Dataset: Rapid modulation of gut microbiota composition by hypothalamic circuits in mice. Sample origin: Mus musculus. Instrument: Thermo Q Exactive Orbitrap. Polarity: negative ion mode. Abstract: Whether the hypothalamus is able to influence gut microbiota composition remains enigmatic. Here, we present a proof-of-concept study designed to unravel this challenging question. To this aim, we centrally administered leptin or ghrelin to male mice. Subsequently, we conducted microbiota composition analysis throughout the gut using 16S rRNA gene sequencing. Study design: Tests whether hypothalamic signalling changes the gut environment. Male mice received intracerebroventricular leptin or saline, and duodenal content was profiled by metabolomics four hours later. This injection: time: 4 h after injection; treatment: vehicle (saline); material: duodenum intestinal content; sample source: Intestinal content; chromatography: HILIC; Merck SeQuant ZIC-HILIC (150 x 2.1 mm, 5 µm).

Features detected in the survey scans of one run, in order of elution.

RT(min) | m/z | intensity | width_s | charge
15.07 | 280.0259 | 3.4e5 | 19 | -
15.07 | 98.9569 | 3.1e5 | 13 | -
15.07 | 377.9937 | 2.1e5 | 10 | -
15.07 | 196.8857 | 6.0e4 | 22 | -
15.07 | 159.9663 | 5.3e4 | 26 | -
15.12 | 216.9099 | 6.5e5 | 13 | -
15.12 | 132.8691 | 3.6e5 | 77 | -
15.12 | 164.9485 | 3.2e5 | 26 | -
15.12 | 187.9426 | 1.1e5 | 58 | -
15.12 | 124.9852 | 1.1e5 | 16 | -
15.12 | 229.9375 | 7.3e4 | 54 | -
15.12 | 88.9886 | 6.6e4 | 48 | -
15.12 | 186.9304 | 6.0e4 | 16 | -
15.12 | 96.0100 | 5.4e4 | 38 | -
15.12 | 249.9423 | 4.8e4 | 64 | -
15.12 | 199.1096 | 4.0e4 | 45 | -
15.12 | 69.0095 | 3.1e4 | 73 | -
15.18 | 248.9220 | 2.6e5 | 51 | -
15.18 | 148.0449 | 2.5e5 | 61 | -
15.18 | 181.9386 | 2.2e5 | 32 | -
15.18 | 315.2038 | 2.0e5 | 13 | -
15.18 | 134.8662 | 2.0e5 | 80 | -
15.18 | 292.1666 | 1.5e5 | 13 | -
15.18 | 116.0729 | 9.3e4 | 22 | -
15.18 | 154.9199 | 7.3e4 | 22 | -
15.18 | 255.0294 | 6.5e4 | 35 | -
15.18 | 190.0189 | 5.5e4 | 32 | -
15.18 | 114.0574 | 5.2e4 | 13 | -
15.18 | 243.0626 | 2.9e4 | 19 | -
15.18 | 160.0415 | 2.7e4 | 13 | -
15.23 | 102.0206 | 2.9e5 | 16 | -
15.23 | 155.0474 | 1.0e5 | 51 | -
15.23 | 119.0362 | 5.2e4 | 115 | -
15.23 | 359.1842 | 4.2e4 | 13 | -
15.23 | 186.9345 | 3.6e4 | 35 | -
15.28 | 142.9763 | 5.5e4 | 80 | -
15.28 | 110.9866 | 3.7e4 | 58 | -
15.28 | 152.9972 | 3.7e4 | 58 | -
15.28 | 134.0010 | 3.6e4 | 29 | -
15.34 | 175.0257 | 1.6e5 | 54 | -
15.34 | 214.8805 | 1.6e5 | 51 | -
15.34 | 73.0296 | 4.0e4 | 48 | -
15.34 | 146.9245 | 3.7e4 | 16 | -
15.34 | 82.9466 | 3.6e4 | 26 | -
15.34 | 185.8665 | 2.9e4 | 13 | -
15.39 | 380.1215 | 1.6e5 | 13 | -
15.39 | 317.1257 | 1.4e5 | 13 | -
15.39 | 136.8643 | 9.7e4 | 80 | -
15.39 | 91.9909 | 7.3e4 | 51 | -
15.39 | 185.0131 | 4.5e4 | 38 | -
15.39 | 248.9605 | 4.3e4 | 48 | -
15.39 | 226.9967 | 3.2e4 | 48 | -
15.39 | 161.8769 | 3.1e4 | 13 | -
15.44 | 68.9958 | 3.7e5 | 35 | -
15.44 | 182.9828 | 1.6e5 | 35 | -
15.44 | 329.2197 | 9.2e4 | 26 | -
15.44 | 191.8561 | 5.8e4 | 51 | -
15.44 | 180.9008 | 4.1e4 | 45 | -
15.44 | 180.0536 | 3.1e4 | 42 | -
15.49 | 315.2039 | 5.3e5 | 16 | -
15.49 | 359.2303 | 1.2e5 | 13 | -
15.49 | 182.9807 | 9.5e4 | 73 | -
15.49 | 68.9941 | 4.0e4 | 45 | -
15.49 | 114.9911 | 3.5e4 | 48 | -
15.49 | 167.0474 | 2.9e4 | 38 | -
15.55 | 258.1820 | 4.6e5 | 16 | -
15.55 | 378.1994 | 1.3e5 | 13 | -
15.55 | 354.1788 | 9.8e4 | 13 | -
15.55 | 130.9586 | 6.2e4 | 51 | -
15.55 | 217.9922 | 3.8e4 | 48 | -
15.55 | 255.2331 | 3.5e4 | 45 | -
15.55 | 220.9629 | 2.8e4 | 112 | -
15.55 | 447.2749 | 2.3e4 | 26 | -
15.55 | 366.9855 | 2.0e4 | 32 | -
15.60 | 91.0276 | 4.8e5 | 42 | -
15.60 | 286.1881 | 1.4e5 | 38 | -
15.60 | 229.0046 | 6.9e4 | 26 | -
15.60 | 162.9411 | 4.1e4 | 51 | -
15.60 | 62.9854 | 4.0e4 | 73 | -
15.60 | 160.0626 | 3.7e4 | 57 | -
15.60 | 304.2363 | 3.6e4 | 51 | -
15.65 | 160.8431 | 4.2e5 | 54 | -
15.65 | 187.8618 | 4.2e5 | 54 | -
15.65 | 162.8402 | 4.1e5 | 54 | -
15.65 | 129.9770 | 3.8e5 | 51 | -
15.65 | 164.8371 | 1.3e5 | 51 | -
15.65 | 102.9578 | 1.1e5 | 45 | -
15.65 | 444.1849 | 9.4e4 | 13 | -
15.65 | 254.0154 | 6.7e4 | 54 | -
15.65 | 183.0052 | 4.7e4 | 29 | -
15.65 | 153.0316 | 3.2e4 | 61 | -
15.65 | 367.1740 | 3.2e4 | 13 | -
15.65 | 450.2864 | 3.1e4 | 35 | -
15.65 | 311.2228 | 3.0e4 | 29 | -
15.65 | 211.9140 | 2.7e4 | 16 | -
15.65 | 182.9236 | 2.6e4 | 58 | -
15.71 | 140.9874 | 3.5e5 | 48 | -
15.71 | 189.8589 | 3.0e5 | 54 | -
15.71 | 91.0287 | 2.7e5 | 22 | -
15.71 | 381.1896 | 1.2e5 | 19 | -
